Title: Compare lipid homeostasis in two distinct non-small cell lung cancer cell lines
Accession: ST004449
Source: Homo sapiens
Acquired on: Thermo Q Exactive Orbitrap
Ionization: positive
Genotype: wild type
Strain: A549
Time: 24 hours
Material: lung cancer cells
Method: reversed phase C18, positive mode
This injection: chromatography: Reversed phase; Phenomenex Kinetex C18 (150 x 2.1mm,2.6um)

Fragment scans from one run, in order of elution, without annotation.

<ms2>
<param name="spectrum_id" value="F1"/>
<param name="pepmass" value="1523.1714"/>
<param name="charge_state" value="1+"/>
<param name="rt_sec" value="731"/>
<mz_values>124.9995 184.0729</mz_values>
<intensity_values>6.1 100.0</intensity_values>
</ms2>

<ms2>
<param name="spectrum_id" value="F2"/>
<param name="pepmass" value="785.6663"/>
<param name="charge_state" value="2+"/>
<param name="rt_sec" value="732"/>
<mz_values>57.0700 83.0853 86.0962 95.0852 124.9994 146.9814 184.0729 185.0759 580.5251 602.5097 726.4999</mz_values>
<intensity_values>3.0 3.5 28.5 3.4 4.6 60.2 100.0 5.0 12.0 27.3 6.5</intensity_values>
</ms2>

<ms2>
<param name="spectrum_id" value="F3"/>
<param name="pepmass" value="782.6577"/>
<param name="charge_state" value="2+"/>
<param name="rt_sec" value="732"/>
<mz_values>57.0699 69.0697 71.0729 71.0854 81.0698 83.0852 85.1008 86.0962 95.0855 109.1008 124.9996 146.9814 184.0729 185.0764 467.2511 577.5175 599.4992 723.4926</mz_values>
<intensity_values>5.0 3.3 3.3 4.9 5.6 5.4 3.2 37.5 6.9 5.4 4.8 100.0 81.3 8.6 3.9 21.7 40.5 9.1</intensity_values>
</ms2>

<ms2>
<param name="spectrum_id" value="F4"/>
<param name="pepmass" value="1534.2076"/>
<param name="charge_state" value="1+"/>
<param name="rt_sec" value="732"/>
<mz_values>124.9995 184.0729 185.0765</mz_values>
<intensity_values>6.1 100.0 6.1</intensity_values>
</ms2>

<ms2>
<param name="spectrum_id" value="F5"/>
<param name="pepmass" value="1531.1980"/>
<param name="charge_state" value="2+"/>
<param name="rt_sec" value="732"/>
<mz_values>124.9995 184.0728 185.0764</mz_values>
<intensity_values>5.9 100.0 4.7</intensity_values>
</ms2>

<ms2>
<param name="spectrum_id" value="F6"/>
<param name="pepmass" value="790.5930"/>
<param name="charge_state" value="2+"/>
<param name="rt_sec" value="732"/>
<mz_values>57.0700 67.0541 69.0697 71.0854 81.0697 83.0851 85.1009 86.0962 95.0853 97.1011 109.1007 121.1008 123.1166 146.9814 184.0731 185.0764 265.2520 585.5423 605.5481 607.5271 731.5100</mz_values>
<intensity_values>7.9 3.7 7.7 6.8 8.7 8.3 5.3 32.3 10.1 5.5 6.9 4.3 3.6 100.0 84.1 10.5 3.3 16.2 29.4 30.9 9.3</intensity_values>
</ms2>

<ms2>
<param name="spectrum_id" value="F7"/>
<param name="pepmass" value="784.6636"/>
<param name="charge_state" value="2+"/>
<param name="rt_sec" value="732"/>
<mz_values>86.0962 124.9996 146.9814 184.0730 185.0766 579.5229 601.5058</mz_values>
<intensity_values>14.3 3.1 22.8 100.0 6.6 4.5 8.0</intensity_values>
</ms2>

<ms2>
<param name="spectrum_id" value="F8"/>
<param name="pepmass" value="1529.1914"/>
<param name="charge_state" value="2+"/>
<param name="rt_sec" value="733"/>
<mz_values>124.9995 184.0729 185.0763</mz_values>
<intensity_values>6.1 100.0 5.4</intensity_values>
</ms2>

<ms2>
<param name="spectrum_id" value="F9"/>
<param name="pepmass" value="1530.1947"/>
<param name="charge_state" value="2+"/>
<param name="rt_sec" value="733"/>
<mz_values>124.9995 184.0728 185.0765</mz_values>
<intensity_values>5.4 100.0 5.5</intensity_values>
</ms2>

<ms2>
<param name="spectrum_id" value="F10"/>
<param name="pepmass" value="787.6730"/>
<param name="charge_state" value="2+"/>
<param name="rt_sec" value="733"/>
<mz_values>86.0962 124.9995 146.9814 184.0729 185.0768 582.5357 604.5160</mz_values>
<intensity_values>14.3 3.4 23.6 100.0 3.5 4.1 6.3</intensity_values>
</ms2>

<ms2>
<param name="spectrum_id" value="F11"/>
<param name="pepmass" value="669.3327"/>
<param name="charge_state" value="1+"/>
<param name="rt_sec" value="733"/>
<mz_values>57.0699 71.0853 81.0694 83.0854 85.1009 95.0854 97.1007 109.1008 143.1458 146.1383 340.0037 418.4626 483.7357 484.2199 491.4849</mz_values>
<intensity_values>80.1 47.3 35.3 39.0 55.3 100.0 47.5 57.0 36.3 37.2 57.3 40.1 41.3 41.2 44.3</intensity_values>
</ms2>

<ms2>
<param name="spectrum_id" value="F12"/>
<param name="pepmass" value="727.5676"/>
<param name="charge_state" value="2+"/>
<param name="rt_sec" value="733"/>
<mz_values>55.0543 57.0699 58.0733 67.0542 69.0698 71.0853 79.0541 81.0697 83.0854 91.0539 93.0697 95.0854 97.0649 97.1009 105.0696 107.0853 109.1010 117.0697 119.0854 121.1011 133.1011 135.1165 184.0735 203.1787 266.2839 282.2766 364.2888 586.5474</mz_values>
<intensity_values>10.1 14.1 8.7 25.2 19.9 11.5 14.1 27.2 13.5 16.9 18.1 31.9 6.7 12.5 12.6 9.9 15.8 6.9 16.0 16.6 9.5 9.8 8.5 8.5 16.2 7.2 35.0 100.0</intensity_values>
</ms2>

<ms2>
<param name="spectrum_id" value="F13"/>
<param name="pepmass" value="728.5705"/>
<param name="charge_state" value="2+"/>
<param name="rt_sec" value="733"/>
<mz_values>55.0544 57.0701 58.0732 59.0766 67.0541 69.0698 71.0852 79.0541 81.0697 83.0854 85.1011 91.0541 93.0698 95.0851 97.0921 97.1011 105.0700 107.0853 109.1008 119.0851 121.1009 123.1168 135.1167 203.1781 266.2834 364.2826 365.2838 587.5511</mz_values>
<intensity_values>4.7 10.3 4.9 7.0 11.7 9.4 10.1 6.9 13.5 10.2 5.3 6.3 7.0 14.4 4.3 8.5 5.5 6.5 10.7 5.6 10.1 6.3 7.6 4.2 5.1 7.3 8.3 100.0</intensity_values>
</ms2>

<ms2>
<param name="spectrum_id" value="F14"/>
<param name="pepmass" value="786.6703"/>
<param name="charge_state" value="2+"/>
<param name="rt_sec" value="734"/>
<mz_values>86.0962 124.9996 146.9815 184.0730 185.0770 581.5319 603.5121 727.5020</mz_values>
<intensity_values>22.2 3.9 52.6 100.0 6.8 8.8 16.5 4.7</intensity_values>
</ms2>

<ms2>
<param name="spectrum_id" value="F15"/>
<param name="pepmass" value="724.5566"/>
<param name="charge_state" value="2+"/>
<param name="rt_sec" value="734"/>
<mz_values>57.0699 67.0542 69.0699 79.0540 81.0697 83.0853 91.0541 93.0697 95.0853 97.0645 97.1009 105.0694 107.0854 109.1011 117.0695 119.0851 121.1008 129.0543 131.0851 133.1010 135.1163 147.1167 203.1788 266.2832 279.2679 361.2723 364.2598 583.5368</mz_values>
<intensity_values>16.7 44.0 28.8 38.5 57.4 21.2 38.9 45.0 57.6 15.6 17.8 27.1 29.6 18.2 17.2 38.6 29.0 25.1 20.4 29.3 19.4 21.3 33.7 50.9 17.7 100.0 58.1 59.8</intensity_values>
</ms2>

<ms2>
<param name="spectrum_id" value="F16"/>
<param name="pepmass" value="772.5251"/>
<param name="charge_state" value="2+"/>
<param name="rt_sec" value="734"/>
<mz_values>86.0962 184.0730 185.0766</mz_values>
<intensity_values>8.0 100.0 8.8</intensity_values>
</ms2>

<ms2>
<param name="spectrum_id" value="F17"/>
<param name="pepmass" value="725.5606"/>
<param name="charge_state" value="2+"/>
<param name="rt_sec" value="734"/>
<mz_values>55.0543 57.0700 67.0541 69.0697 79.0539 81.0697 83.0852 91.0541 93.0696 95.0853 96.0885 97.0646 97.1009 105.0697 107.0853 109.1010 119.0854 121.1008 123.1166 129.0544 133.1009 266.2838 267.2870 361.2722 362.2767 364.2598 365.2632 584.5407</mz_values>
<intensity_values>14.2 19.1 36.2 22.0 21.1 41.0 20.3 27.7 28.3 35.4 10.8 11.2 13.2 18.8 15.5 18.0 25.8 23.5 10.9 12.5 15.4 22.4 15.9 35.1 38.2 22.6 14.8 100.0</intensity_values>
</ms2>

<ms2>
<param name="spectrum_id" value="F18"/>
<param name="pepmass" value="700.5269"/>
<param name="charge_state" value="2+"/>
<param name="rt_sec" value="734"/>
<mz_values>55.0544 57.0335 57.0699 67.0542 69.0333 69.0697 71.0855 79.0541 81.0697 83.0854 93.0695 95.0853 97.0647 97.1010 107.0853 109.1011 111.1168 119.0854 121.1010 123.1167 133.1008 135.1164 266.2832 279.2662 311.2585 337.2728 339.2885 364.2605</mz_values>
<intensity_values>8.7 6.0 4.8 18.1 5.1 13.2 6.3 6.1 24.7 19.7 8.6 23.1 6.4 6.1 6.7 17.1 4.8 5.8 13.7 8.4 5.6 9.4 20.1 4.8 15.8 100.0 4.2 17.3</intensity_values>
</ms2>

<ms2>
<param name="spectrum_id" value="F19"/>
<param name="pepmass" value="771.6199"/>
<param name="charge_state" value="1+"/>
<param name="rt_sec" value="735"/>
<mz_values>86.0962 124.9995 184.0730 185.0765</mz_values>
<intensity_values>7.3 3.5 100.0 4.2</intensity_values>
</ms2>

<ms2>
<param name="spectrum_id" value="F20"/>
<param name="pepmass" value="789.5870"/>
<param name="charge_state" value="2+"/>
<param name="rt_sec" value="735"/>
<mz_values>86.0963 124.9994 146.9815 184.0731 606.5234</mz_values>
<intensity_values>14.3 4.1 16.4 100.0 5.4</intensity_values>
</ms2>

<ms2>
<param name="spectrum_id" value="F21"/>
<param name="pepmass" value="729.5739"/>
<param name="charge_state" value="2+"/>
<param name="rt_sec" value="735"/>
<mz_values>55.0543 57.0700 59.0766 60.0436 67.0542 69.0698 71.0854 74.0954 79.0541 81.0698 83.0854 84.0798 85.1010 93.0696 95.0854 97.1009 99.0990 107.0853 109.1010 111.1163 121.1008 135.1160 184.0729 247.2650 265.2520 308.2934 340.2824 588.5536</mz_values>
<intensity_values>5.9 32.3 5.9 12.5 8.6 11.9 32.0 6.5 4.4 12.7 13.0 3.7 24.7 3.8 14.9 7.0 3.4 3.8 6.9 4.0 9.5 4.9 8.5 4.1 5.9 5.4 7.2 100.0</intensity_values>
</ms2>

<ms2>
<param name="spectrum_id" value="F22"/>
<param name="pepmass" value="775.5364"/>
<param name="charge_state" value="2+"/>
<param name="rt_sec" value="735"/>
<mz_values>86.0962 124.9997 184.0731 185.0767</mz_values>
<intensity_values>8.2 3.8 100.0 4.8</intensity_values>
</ms2>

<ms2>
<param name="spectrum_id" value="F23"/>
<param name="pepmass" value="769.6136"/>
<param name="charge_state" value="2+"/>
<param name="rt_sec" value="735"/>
<mz_values>86.0962 124.9995 184.0730 185.0764</mz_values>
<intensity_values>8.4 3.4 100.0 4.4</intensity_values>
</ms2>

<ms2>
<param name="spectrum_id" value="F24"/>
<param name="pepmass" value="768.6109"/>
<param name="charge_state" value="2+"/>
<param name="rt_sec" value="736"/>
<mz_values>86.0963 124.9996 184.0731 185.0769</mz_values>
<intensity_values>8.8 3.3 100.0 3.6</intensity_values>
</ms2>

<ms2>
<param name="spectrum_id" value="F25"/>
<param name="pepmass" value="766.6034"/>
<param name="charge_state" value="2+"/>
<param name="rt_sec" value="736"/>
<mz_values>86.0962 124.9994 184.0730 185.0767</mz_values>
<intensity_values>8.6 4.0 100.0 5.9</intensity_values>
</ms2>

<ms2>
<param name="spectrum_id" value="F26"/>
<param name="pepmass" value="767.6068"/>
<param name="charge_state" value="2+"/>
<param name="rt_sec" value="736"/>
<mz_values>86.0962 124.9996 184.0731 185.0766</mz_values>
<intensity_values>7.7 3.2 100.0 5.5</intensity_values>
</ms2>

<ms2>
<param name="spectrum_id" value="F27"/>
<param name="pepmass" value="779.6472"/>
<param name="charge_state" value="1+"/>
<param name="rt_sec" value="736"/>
<mz_values>86.0962 124.9994 184.0730 185.0768</mz_values>
<intensity_values>8.8 3.5 100.0 4.8</intensity_values>
</ms2>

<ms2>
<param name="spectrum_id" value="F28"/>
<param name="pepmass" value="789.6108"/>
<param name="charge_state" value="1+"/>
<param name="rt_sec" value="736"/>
<mz_values>86.0962 124.9996 184.0731</mz_values>
<intensity_values>8.9 4.0 100.0</intensity_values>
</ms2>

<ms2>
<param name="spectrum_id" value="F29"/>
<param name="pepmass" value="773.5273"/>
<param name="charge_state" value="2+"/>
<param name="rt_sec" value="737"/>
<mz_values>86.0962 124.9996 184.0730 185.0764</mz_values>
<intensity_values>8.3 3.8 100.0 4.4</intensity_values>
</ms2>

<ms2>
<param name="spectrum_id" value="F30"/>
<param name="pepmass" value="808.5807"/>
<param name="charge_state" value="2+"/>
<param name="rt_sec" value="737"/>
<mz_values>67.0543 69.0698 71.0730 81.0698 83.0854 86.0962 95.0854 97.1009 109.1010 121.1008 135.1161 146.9815 184.0731 467.2508 603.5311 625.5144 749.5014 808.5749</mz_values>
<intensity_values>5.6 7.0 3.0 6.3 7.0 38.3 6.8 3.8 3.1 4.0 3.1 100.0 28.1 4.7 13.7 41.6 8.2 3.6</intensity_values>
</ms2>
